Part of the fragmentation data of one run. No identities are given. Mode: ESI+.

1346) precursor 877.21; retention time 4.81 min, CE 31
388.25 98
575.33 97
762.38 125
764.70 142
830.83 84
839.29 127
846.78 153
847.62 136
849.36 122
856.64 999
857.68 221
858.42 379
859.57 324
860.65 248
861.74 145
863.68 213
866.38 149
867.42 89

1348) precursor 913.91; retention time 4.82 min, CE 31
657.25 193
728.09 639
799.84 223
834.03 280
847.11 999
862.49 603
869.06 177
873.57 260
877.81 399
878.60 185
883.31 279
885.27 515
891.89 712
893.22 211
894.62 263
895.39 482
896.79 251
900.51 191

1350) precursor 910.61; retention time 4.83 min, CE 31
439.56 390
543.77 311
696.43 403
730.13 454
737.78 447
752.02 400
782.39 893
795.50 999
796.19 571
864.08 578
881.53 587
882.48 619
883.92 481
891.44 676
892.51 551
893.40 761
894.39 429
899.04 451

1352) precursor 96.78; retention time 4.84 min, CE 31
55.14 815
66.89 51
67.96 95
68.98 999
79.22 399

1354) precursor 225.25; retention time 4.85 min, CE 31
83.13 34
100.08 999
101.12 39
133.17 13
143.16 82
196.99 14
207.11 13

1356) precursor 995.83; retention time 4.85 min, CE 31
551.01 190
587.04 248
838.23 234
839.09 167
849.41 215
881.71 381
949.51 224
950.68 279
955.28 620
958.34 835
962.08 178
963.15 200
966.95 422
975.81 999
976.58 353
977.57 967
978.50 370
984.17 418

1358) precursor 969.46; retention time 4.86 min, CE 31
861.89 245
864.27 397
876.16 272
896.19 234
901.26 444
902.51 261
911.51 311
916.76 231
924.36 702
926.04 185
927.63 256
937.13 999
938.14 235
948.88 249
951.25 510
955.24 504
956.71 266
958.45 310

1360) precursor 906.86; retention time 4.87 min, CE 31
452.71 263
683.83 399
815.21 214
820.54 369
821.52 999
822.17 207
826.49 213
836.26 348
862.92 347
864.26 415
872.64 206
877.90 695
884.33 314
885.21 310
888.20 253
890.44 759
894.05 229
894.66 539

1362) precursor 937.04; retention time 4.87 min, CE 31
618.87 341
711.46 310
836.21 280
842.52 771
862.67 300
864.30 999
875.05 402
886.86 433
888.69 704
892.56 306
898.12 455
902.51 457
903.33 534
907.62 355
909.90 865
915.25 426
916.61 338
922.58 421

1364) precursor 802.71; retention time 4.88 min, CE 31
568.77 201
612.58 181
613.22 248
658.11 190
660.24 140
724.80 149
734.46 187
735.88 136
745.09 136
751.68 145
754.39 157
764.39 414
769.04 294
775.99 999
784.06 534
785.27 768
787.38 300
790.40 132

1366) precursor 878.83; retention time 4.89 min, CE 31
535.63 241
735.82 280
750.65 182
766.71 765
828.62 245
833.62 445
834.49 290
836.19 210
841.90 877
845.76 252
852.03 624
855.21 600
859.31 350
860.42 239
861.19 238
863.12 999
863.97 381
864.57 215

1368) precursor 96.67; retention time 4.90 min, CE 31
55.18 751
67.29 92
69.14 999
79.14 563

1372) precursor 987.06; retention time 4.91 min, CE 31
804.88 371
874.67 278
885.03 318
904.76 236
918.01 737
943.75 255
948.23 439
950.01 551
950.99 334
957.05 582
967.49 282
968.51 437
969.57 660
971.00 999
973.92 654
974.81 958
976.83 255
977.59 280

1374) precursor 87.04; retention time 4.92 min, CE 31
55.11 100
57.18 24
59.11 10
69.08 999

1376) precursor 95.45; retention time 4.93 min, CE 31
63.16 332
66.98 999
77.01 662

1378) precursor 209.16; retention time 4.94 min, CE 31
107.12 15
123.22 13
125.14 14
153.14 12
167.11 25
179.17 13
191.21 10
194.10 999
195.14 108
209.17 622

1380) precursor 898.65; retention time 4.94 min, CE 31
463.19 62
503.75 71
569.53 61
724.85 111
770.10 105
772.74 83
778.51 112
829.84 240
853.80 72
862.30 86
863.71 92
864.56 74
865.64 309
866.83 97
878.04 999
878.80 502
880.52 168
890.75 132

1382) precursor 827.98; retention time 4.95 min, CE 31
492.13 199
678.31 232
687.63 443
696.93 208
712.34 205
714.34 240
733.98 243
755.51 195
788.70 531
791.39 193
796.34 394
798.08 587
800.39 456
809.50 300
810.30 542
811.25 999
812.85 396
815.38 445

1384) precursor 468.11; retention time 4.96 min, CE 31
273.26 162
325.23 170
376.04 211
392.78 171
397.61 371
401.39 221
405.15 252
407.88 213
409.19 226
424.72 342
431.16 244
435.23 443
436.18 415
439.22 303
440.32 574
449.42 999
450.16 183
451.13 496

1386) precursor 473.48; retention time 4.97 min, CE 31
280.22 218
386.26 322
401.63 265
412.93 206
416.23 320
425.93 226
428.36 400
436.56 231
440.54 393
441.30 698
443.26 381
444.41 354
446.16 227
454.20 462
455.25 999
457.42 254
458.39 212
463.47 213

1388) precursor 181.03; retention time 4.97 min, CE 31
116.15 15
123.15 12
132.26 45
133.14 663
134.12 999
135.08 214
136.03 13
138.16 11
148.06 11
149.04 132
153.14 11
160.96 21
162.00 39
163.09 83
164.17 10

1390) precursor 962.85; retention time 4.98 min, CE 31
706.62 161
738.86 146
878.61 215
898.82 160
901.41 193
907.05 379
908.77 149
919.14 274
929.57 151
930.24 186
932.81 999
934.25 124
935.23 462
940.80 206
943.37 270
944.30 589
944.90 326
945.54 277

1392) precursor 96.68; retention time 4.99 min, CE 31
55.15 999
67.48 41
68.21 22
69.13 998
70.06 55
79.05 856

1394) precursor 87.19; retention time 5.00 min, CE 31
55.05 391
56.11 11
57.19 42
59.15 10
69.13 999

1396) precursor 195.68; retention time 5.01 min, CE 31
89.16 12
123.11 16
135.24 11
139.20 10
149.06 39
150.29 20
151.07 89
154.17 14
163.07 128
164.00 88
167.05 999
168.11 109
177.07 52
178.05 75
179.14 12

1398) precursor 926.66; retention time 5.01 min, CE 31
485.24 303
714.14 323
791.22 358
819.88 368
865.40 275
872.95 331
878.80 347
881.01 327
882.36 569
887.43 373
893.31 999
897.84 294
904.38 643
907.44 433
908.41 314
909.55 306
910.77 414
915.98 329

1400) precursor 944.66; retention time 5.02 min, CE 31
326.15 315
445.21 299
576.12 353
674.57 332
798.81 748
806.27 429
810.88 494
815.23 383
857.64 507
884.37 984
897.31 514
900.66 500
912.40 375
926.07 956
927.25 999
928.08 434
928.80 353
935.80 645

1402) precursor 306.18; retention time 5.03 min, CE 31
144.94 85
215.71 12
216.78 69
271.18 36
288.90 999

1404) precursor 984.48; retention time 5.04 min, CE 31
441.43 227
485.20 224
591.07 230
616.47 158
636.51 195
733.61 284
807.62 166
874.96 219
878.41 185
951.51 171
952.99 171
965.38 285
966.08 436
967.14 999
967.82 216
968.71 212
973.74 179
982.74 239

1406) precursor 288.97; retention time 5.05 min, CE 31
100.14 23
118.12 118
119.16 15
144.14 120
145.11 44
226.07 34
229.20 14
241.99 48
243.09 52
245.09 23
245.98 14
253.31 21
256.04 19
257.08 68
259.06 15
261.09 24
270.19 999
271.20 373

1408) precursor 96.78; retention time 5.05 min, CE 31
55.14 769
69.09 999
79.04 372
97.14 86

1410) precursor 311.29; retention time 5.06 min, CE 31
123.18 144
165.07 139
167.15 246
184.13 147
219.43 142
237.21 305
251.08 132
254.78 184
266.98 461
268.10 187
275.35 415
278.30 486
279.08 475
280.31 409
281.24 150
292.09 158
293.24 989
311.27 999

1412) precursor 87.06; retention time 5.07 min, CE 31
55.07 999
57.14 93
69.08 994
87.22 14

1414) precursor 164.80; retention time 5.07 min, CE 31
117.99 13
132.01 118
133.07 999
134.04 31
150.87 12

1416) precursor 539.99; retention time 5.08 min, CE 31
251.20 217
395.43 314
452.15 179
455.37 177
477.45 188
493.08 434
495.22 192
502.51 180
506.37 295
507.36 807
508.39 384
509.30 411
511.37 270
516.63 179
517.66 195
521.37 999
522.26 533
527.78 230

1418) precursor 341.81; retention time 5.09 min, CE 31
267.21 21
295.20 27
296.44 20
297.27 14
309.13 36
310.21 38
311.13 12
313.28 14
323.23 38
325.00 999
325.86 10

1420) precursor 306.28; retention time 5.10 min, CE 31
145.00 78
215.96 12
216.69 62
273.08 11
287.32 21
288.90 999

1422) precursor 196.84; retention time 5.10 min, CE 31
109.06 103
123.03 145
124.09 127
137.12 159
141.10 783
150.26 176
151.10 207
152.11 93
153.11 154
161.14 97
163.93 498
165.01 384
167.00 284
168.09 213
169.13 169
178.08 897
179.08 999
181.10 109

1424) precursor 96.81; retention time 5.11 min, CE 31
55.17 908
68.03 69
69.21 999
78.99 626

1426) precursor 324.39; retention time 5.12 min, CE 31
100.11 316
113.18 99
207.20 44
221.31 91
239.28 52
243.24 43
244.25 75
258.29 60
259.27 43
261.26 62
262.30 69
280.29 79
286.29 78
287.30 208
288.29 203
305.32 283
306.29 999
307.37 105

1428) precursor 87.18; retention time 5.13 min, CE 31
55.07 999
57.06 113
59.16 12
69.17 991
87.15 17

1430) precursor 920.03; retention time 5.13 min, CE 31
341.37 146
473.41 331
596.97 212
601.31 134
619.12 240
635.05 372
635.99 329
637.18 989
675.18 205
676.18 268
677.33 999
757.21 263
792.21 165
886.72 161
896.99 184
900.35 401
901.29 442
902.31 144

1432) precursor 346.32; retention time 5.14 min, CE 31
242.30 104
245.19 69
263.33 55
286.26 78
297.07 284
299.39 124
301.25 67
302.37 62
311.25 80
312.92 200
313.85 102
314.97 81
315.71 59
318.67 73
327.18 212
328.11 521
329.09 999
330.25 95

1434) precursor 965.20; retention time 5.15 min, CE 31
625.46 165
721.51 120
752.93 125
822.80 128
895.42 203
903.91 165
923.75 127
925.32 193
929.00 206
930.04 712
930.90 371
931.97 195
932.90 126
935.23 999
945.52 258
946.45 315
947.30 688
948.05 182

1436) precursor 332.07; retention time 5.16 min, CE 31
252.90 10
285.00 15
289.11 14
297.13 999
299.11 24
300.11 21
313.15 21
314.22 38
315.08 45
316.20 13

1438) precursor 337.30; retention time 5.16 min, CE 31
127.00 120
185.02 110
195.11 102
249.36 108
263.17 578
268.71 83
277.23 109
291.19 144
293.09 147
301.08 107
304.06 168
304.97 604
306.11 144
306.99 244
319.19 999
320.35 224
322.35 173
337.40 280

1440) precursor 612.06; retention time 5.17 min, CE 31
310.52 259
355.02 284
356.04 327
357.12 522
565.32 870
566.29 470
567.41 289
578.51 517
579.41 510
580.31 431
581.25 451
592.52 563
593.39 699
594.40 608
595.28 999
596.40 283
599.92 216
601.77 244

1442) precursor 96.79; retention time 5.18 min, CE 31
54.96 828
67.27 46
68.09 189
69.12 999
79.14 148

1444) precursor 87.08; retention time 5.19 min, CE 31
55.06 999
57.09 74
59.13 12
69.06 680
87.20 29

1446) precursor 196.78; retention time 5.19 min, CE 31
95.16 88
123.14 105
137.18 161
138.11 98
141.07 92
147.15 111
150.05 100
151.18 129
152.23 81
154.16 106
161.15 100
164.00 341
165.08 306
167.05 369
168.15 155
169.24 147
178.05 748
179.10 999

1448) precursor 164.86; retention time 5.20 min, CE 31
117.98 14
132.05 160
132.96 999
134.01 39
150.96 19

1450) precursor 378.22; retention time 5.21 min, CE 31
144.95 286
216.61 208
288.89 374
360.33 105
360.96 999

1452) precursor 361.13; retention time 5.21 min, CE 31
248.31 362
268.46 280
286.11 272
287.76 282
315.22 268
316.16 350
317.14 544
318.06 421
327.40 316
328.05 432
329.04 791
331.56 455
333.08 409
342.33 714
343.13 999
344.24 340
345.04 281
361.21 379

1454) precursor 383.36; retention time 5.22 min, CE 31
148.26 142
208.25 165
210.28 289
282.83 137
291.40 246
293.17 576
293.83 140
298.78 203
304.29 160
311.30 186
319.21 123
323.69 210
327.02 269
337.24 248
351.34 229
364.36 297
365.14 999
383.22 894

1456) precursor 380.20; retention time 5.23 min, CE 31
144.94 115
145.98 63
216.65 67
217.71 74
289.07 100
290.00 163
291.04 17
361.90 999
363.01 63

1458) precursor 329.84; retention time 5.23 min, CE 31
185.05 346
205.42 292
260.04 295
264.93 317
272.99 447
281.24 323
283.15 719
285.06 930
286.24 521
287.12 966
297.12 724
299.00 703
300.50 462
301.43 341
302.23 466
311.18 999
313.26 494
329.93 318

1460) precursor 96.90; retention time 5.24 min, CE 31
55.13 999
67.96 147
69.19 606
96.97 111

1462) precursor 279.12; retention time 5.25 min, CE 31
149.05 271
204.85 999

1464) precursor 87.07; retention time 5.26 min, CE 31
55.05 999
57.16 88
59.17 12
69.14 694
87.13 21

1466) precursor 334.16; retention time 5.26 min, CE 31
209.13 90
272.98 104
285.16 100
287.19 185
288.13 135
289.22 111
290.47 88
299.15 999
301.21 306
302.01 164
303.05 365
305.15 120
307.20 112
315.13 356
316.36 276
317.12 398
321.14 91
334.39 77

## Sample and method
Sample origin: Rattus norvegicus
Acquired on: Thermo Q Exactive Orbitrap
Material: brain tissue
Method: positive mode, reversed phase C18-PFP
Sample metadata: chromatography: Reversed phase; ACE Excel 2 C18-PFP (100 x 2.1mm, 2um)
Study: Cocaine administration and withdrawal
Accession: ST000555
